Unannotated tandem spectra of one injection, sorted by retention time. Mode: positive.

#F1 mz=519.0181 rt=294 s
(98.0715 4.6), (110.0715 100.0), (111.0739 5.3),
(517.0189 22.6), (519.0167 43.8)

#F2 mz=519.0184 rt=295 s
(110.0716 100.0), (111.0745 4.6), (378.9473 6.0),
(517.0189 21.4), (519.0174 39.9)

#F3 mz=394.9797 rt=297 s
(95.0608 12.9), (100.0763 100.0), (101.0790 5.7),
(110.0718 4.5), (112.0867 4.6), (278.8844 6.9),
(392.9814 34.0), (394.9783 83.9)

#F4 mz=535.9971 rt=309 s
(83.0612 2.5), (98.0604 4.9), (109.0401 3.1),
(110.0720 5.9), (124.0768 3.0), (126.0669 3.8),
(346.9402 10.6), (348.9373 20.7), (349.9410 2.7),
(350.9359 7.9), (364.9327 4.3), (372.9008 4.1),
(382.0520 2.5), (473.9661 6.5), (475.9645 11.9),
(476.9709 3.0), (477.9625 4.4), (490.9916 2.6),
(492.9926 3.6), (517.9877 2.6), (533.9987 46.9),
(535.9964 100.0)

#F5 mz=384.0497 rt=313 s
(110.0716 100.0), (111.0745 5.3), (381.9478 4.8),
(382.0511 33.5), (384.0494 41.3)

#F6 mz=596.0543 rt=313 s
(122.0714 3.9), (388.9849 10.5), (390.9834 19.9),
(392.9824 10.1), (533.0380 5.6), (534.0240 4.5),
(535.0366 12.0), (536.0237 9.2), (537.0353 6.3),
(538.0220 3.6), (594.0555 49.0), (596.0540 100.0)

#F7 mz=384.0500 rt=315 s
(110.0715 100.0), (111.0742 5.1), (381.9477 4.1),
(382.0508 31.0), (384.0491 34.1)

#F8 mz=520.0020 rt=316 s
(110.0718 5.4), (111.0556 81.4), (112.0580 4.1),
(168.0703 3.9), (409.9543 4.9), (518.0036 43.7),
(520.0018 100.0)

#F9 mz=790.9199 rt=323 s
(294.8792 6.4), (336.8899 8.9), (393.9649 42.8),
(394.9687 7.3), (395.9628 100.0), (396.9661 13.8),
(397.9611 38.9), (398.9643 5.3), (788.9199 5.3),
(790.9182 9.5)

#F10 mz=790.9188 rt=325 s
(294.8790 6.6), (334.8914 4.2), (336.8894 9.3),
(393.9648 42.0), (394.9684 6.8), (395.9628 100.0),
(396.9661 13.5), (397.9610 38.4), (398.9643 4.7),
(788.9209 5.6), (790.9183 10.0)

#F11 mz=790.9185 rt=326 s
(294.8790 6.8), (336.8895 8.5), (393.9651 42.4),
(394.9684 6.8), (395.9629 100.0), (396.9663 13.7),
(397.9611 40.0), (398.9650 4.1), (788.9209 6.1),
(790.9188 10.0)

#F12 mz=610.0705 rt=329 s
(86.0966 3.3), (100.1126 3.2), (388.9862 9.2),
(390.9842 21.2), (391.9880 2.5), (392.9826 8.3),
(535.0368 2.9), (578.0405 2.6), (608.0714 48.5),
(610.0695 100.0)

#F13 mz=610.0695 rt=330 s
(86.0971 3.0), (100.1123 2.4), (388.9862 10.1),
(390.9839 22.8), (391.9870 3.5), (392.9824 9.6),
(535.0365 2.4), (578.0442 2.6), (608.0712 51.9),
(610.0695 100.0)

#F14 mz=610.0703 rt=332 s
(86.0976 2.4), (149.0833 6.2), (228.0019 7.9),
(229.9997 10.7), (352.9686 5.7), (354.9676 3.1),
(388.9863 10.4), (389.9901 2.2), (390.9845 21.4),
(391.9875 3.4), (392.9819 9.8), (578.0453 2.4),
(607.9583 12.8), (608.0703 54.4), (610.0694 100.0)

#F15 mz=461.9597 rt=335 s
(110.0715 100.0), (111.0744 5.3), (459.9614 19.3),
(461.9595 46.8)

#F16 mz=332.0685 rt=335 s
(122.0719 8.5), (164.0829 4.7), (192.0790 6.6),
(210.9752 17.0), (212.9734 19.9), (228.9860 90.8),
(229.9892 11.1), (230.9839 100.0), (231.9866 10.2),
(238.9704 7.6), (240.9688 6.6), (270.9962 31.1),
(272.9950 30.2), (330.0700 68.7), (332.0683 72.3)

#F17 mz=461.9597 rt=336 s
(98.0718 5.3), (110.0716 100.0), (111.0744 7.5),
(459.9616 22.5), (461.9597 55.2)

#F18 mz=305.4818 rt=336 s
(106.0657 6.3), (118.0654 4.5), (134.0603 72.9),
(135.0638 6.5), (148.0761 11.1), (149.0836 100.0),
(150.0868 9.4), (190.0868 4.3), (197.9678 12.7),
(199.9660 12.3), (212.9909 12.9), (214.9892 11.5),
(228.0020 90.1), (229.0051 9.9), (229.9999 89.2),
(231.0030 8.5), (274.9645 5.2), (275.9634 4.5),
(278.8837 7.6), (295.9704 7.1), (296.9681 7.9)

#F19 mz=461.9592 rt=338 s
(98.0715 4.8), (110.0715 100.0), (111.0743 7.4),
(459.9613 27.5), (461.9595 65.8)

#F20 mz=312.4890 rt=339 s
(72.0814 11.7), (106.0656 5.7), (134.0602 69.2),
(148.0757 15.3), (149.0838 100.0), (150.0869 6.9),
(197.9671 9.1), (199.9656 8.7), (212.9907 12.5),
(213.9811 5.6), (214.9883 11.3), (228.0020 83.9),
(229.0053 10.5), (229.9999 86.6), (231.0036 6.4),
(282.9710 6.6), (288.9785 6.6), (292.9009 9.8),
(294.8973 10.2), (302.9774 6.3), (303.9760 6.7)

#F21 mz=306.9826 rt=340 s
(106.0657 6.2), (118.0654 4.4), (121.0656 5.0),
(134.0604 67.8), (135.0637 6.6), (148.0762 10.6),
(149.0837 89.4), (150.0869 11.0), (190.0862 4.6),
(197.9681 11.3), (199.9664 12.5), (212.9909 11.0),
(214.9891 12.9), (228.0020 68.9), (229.0045 6.9),
(230.0001 100.0), (231.0036 10.6), (257.0114 5.5),
(275.9640 5.0), (278.8841 6.2), (295.9699 5.5),
(296.9687 9.6)

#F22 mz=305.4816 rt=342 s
(106.0661 7.5), (118.0652 4.7), (119.0493 5.5),
(121.0651 6.0), (133.0525 4.8), (134.0605 79.1),
(135.0633 7.2), (148.0755 12.2), (149.0836 100.0),
(150.0865 11.2), (197.9676 11.3), (199.9663 15.3),
(212.9913 12.0), (214.9890 11.1), (228.0018 94.2),
(229.0049 8.5), (229.9999 96.6), (231.0045 10.2),
(271.1202 8.2), (276.8853 5.8), (278.8836 7.8),
(295.9699 5.7), (296.9679 6.3)

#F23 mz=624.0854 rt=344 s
(351.9720 5.3), (353.9712 5.9), (388.9864 10.9),
(390.9843 26.1), (391.9867 4.4), (392.9827 10.0),
(592.0607 4.6), (622.0297 30.8), (622.0871 50.9),
(624.0855 100.0)

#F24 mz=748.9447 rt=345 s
(290.9011 5.4), (292.8991 12.7), (294.8975 4.6),
(349.9746 41.1), (350.9785 6.4), (351.9724 100.0),
(352.9759 11.7), (353.9705 38.8)

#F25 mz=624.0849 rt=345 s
(351.9728 6.3), (353.9702 8.6), (388.9848 13.3),
(390.9844 22.1), (392.9821 11.4), (592.0590 6.7),
(622.0283 35.5), (622.0858 51.0), (624.0838 100.0)

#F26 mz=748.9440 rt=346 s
(290.9015 6.9), (292.8996 15.2), (294.8978 5.8),
(349.9745 42.4), (350.9780 5.9), (351.9726 100.0),
(352.9763 12.6), (353.9706 38.3), (354.9740 4.3)

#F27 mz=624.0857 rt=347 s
(351.9704 7.9), (353.9708 7.8), (388.9854 13.8),
(390.9842 22.5), (392.9809 11.2), (540.0046 5.4),
(592.0577 5.4), (622.0286 48.3), (622.0843 41.9),
(624.0847 100.0)

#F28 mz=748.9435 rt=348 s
(290.9025 6.0), (292.8989 14.0), (294.8980 4.8),
(349.9749 38.5), (350.9784 5.3), (351.9728 100.0),
(352.9761 12.4), (353.9708 36.2), (354.9744 4.3)

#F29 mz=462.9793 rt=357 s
(98.0716 4.3), (110.0714 100.0), (111.0744 6.8),
(460.9800 20.3), (462.9793 45.4)

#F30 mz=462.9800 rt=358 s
(110.0714 100.0), (111.0743 5.3), (460.9815 14.2),
(462.9797 34.4)

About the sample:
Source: Pseudoceratina (sponge)
Sample: material: frozen sponge tissue; method: C18 reversed phase, positive ESI, Bruker ImpactII Qq-TOF; extract: dichloromethane-methanol (1:1)
Title: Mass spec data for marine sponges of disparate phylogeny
